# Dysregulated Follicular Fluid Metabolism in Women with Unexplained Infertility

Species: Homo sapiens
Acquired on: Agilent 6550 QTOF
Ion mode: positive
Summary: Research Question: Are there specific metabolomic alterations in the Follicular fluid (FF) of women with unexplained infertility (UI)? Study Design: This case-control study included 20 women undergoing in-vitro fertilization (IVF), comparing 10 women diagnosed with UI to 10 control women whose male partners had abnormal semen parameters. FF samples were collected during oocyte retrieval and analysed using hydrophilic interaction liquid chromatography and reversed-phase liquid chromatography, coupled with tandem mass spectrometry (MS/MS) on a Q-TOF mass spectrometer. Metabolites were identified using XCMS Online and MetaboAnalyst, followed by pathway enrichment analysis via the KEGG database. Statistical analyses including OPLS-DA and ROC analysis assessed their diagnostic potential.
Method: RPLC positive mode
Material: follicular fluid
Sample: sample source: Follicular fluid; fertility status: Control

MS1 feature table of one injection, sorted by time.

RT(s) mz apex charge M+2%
54 211.0901 4.3e2 - -
55 181.0621 8.9e2 - -
55 151.1096 6.7e2 - -
55 189.0666 4.3e2 - -
59 130.9771 3.5e4 - -
59 188.0331 2.9e4 - -
59 115.0056 2.5e4 - -
59 143.9967 2.3e4 - -
59 113.9622 1.8e4 - -
59 127.5551 1.1e4 - -
59 157.0144 1.0e4 - -
59 199.9984 7.9e3 - -
59 155.0386 5.3e3 - -
59 172.0036 5.3e3 - -
59 202.0405 5.1e3 - -
59 156.0309 4.8e3 - -
59 125.9843 4.3e3 - -
59 184.0251 4.2e3 - -
59 112.9765 4.2e3 - -
59 136.5635 3.3e3 - -
59 171.0179 2.8e3 - -
59 133.9834 2.5e3 - -
59 161.0109 2.2e3 - -
59 174.9517 1.6e3 - -
59 215.0140 7.6e2 - -
63 256.8172 1.8e4 - -
63 254.8201 1.2e4 - -
63 198.8591 9.2e3 - -
63 365.1009 7.8e3 - -
63 164.9271 1.0e3 - -
66 284.9064 1.6e4 - -
66 195.1199 1.1e4 - -
66 144.0612 1.1e4 - -
66 206.8908 5.9e3 - -
66 216.9200 5.0e3 - -
66 218.9166 2.0e3 - -
72 135.0008 2.3e4 - -
72 171.1469 1.4e4 - -
72 101.0696 3.1e3 - -
72 219.0947 2.9e3 - -
76 276.1507 3.6e4 - -
76 128.0910 3.1e4 - -
76 264.1520 1.7e4 - -
76 191.0375 1.6e4 - -
76 155.0785 1.3e4 - -
76 161.0162 1.1e4 - -
76 299.0407 6.8e3 - -
76 167.1153 6.3e3 - -
76 202.1520 5.7e3 - -
76 169.0552 4.7e3 - -
76 200.0388 4.7e3 - -
76 230.0967 4.4e3 - -
76 341.0253 3.3e3 - -
76 106.0845 2.8e3 - -
76 277.0574 2.7e3 - -
76 226.0408 2.5e3 - -
76 186.0705 2.2e3 - -
76 326.9790 1.9e3 - -
76 238.0628 1.3e3 - -
79 249.0577 2.3e4 1 -
79 315.2216 2.1e4 - -
79 233.0843 1.7e4 1 6
79 160.0321 1.1e4 - -
79 124.1101 1.1e4 - -
79 199.0488 8.6e3 - -
79 168.1358 7.9e3 - -
79 174.1571 6.7e3 - -
79 319.1430 5.5e3 - -
79 233.1090 5.4e3 - -
79 306.1116 4.3e3 - -
79 369.1699 4.2e3 - -
79 316.1323 3.9e3 - -
79 224.0262 3.8e3 - -
79 112.0845 3.6e3 - -
79 223.0655 3.4e3 - -
79 205.0538 3.3e3 - -
79 356.1376 2.2e3 - -
79 164.0270 2.0e3 - -
79 307.1130 1.8e3 - -
79 151.0460 1.7e3 - -
79 338.1154 1.7e3 - -
79 330.2458 1.6e3 - -
79 206.0198 1.6e3 - -
79 289.1473 1.6e3 - -
79 245.1929 1.6e3 - -
79 245.0716 1.5e3 - -
79 309.0790 1.4e3 - -
79 402.9740 1.3e3 - -
79 348.9808 1.2e3 - -
79 163.0494 1.1e3 - -
83 225.1176 3.1e4 - -
83 211.1018 2.1e4 - -
83 247.1023 2.1e4 1 -
83 146.0897 1.9e4 - -
83 227.0762 1.8e4 1 -
83 259.1024 1.3e4 1 -
83 185.1121 1.0e4 - -
83 145.0952 1.0e4 - -
83 129.0640 1.0e4 - -
83 281.0840 8.7e3 1 -
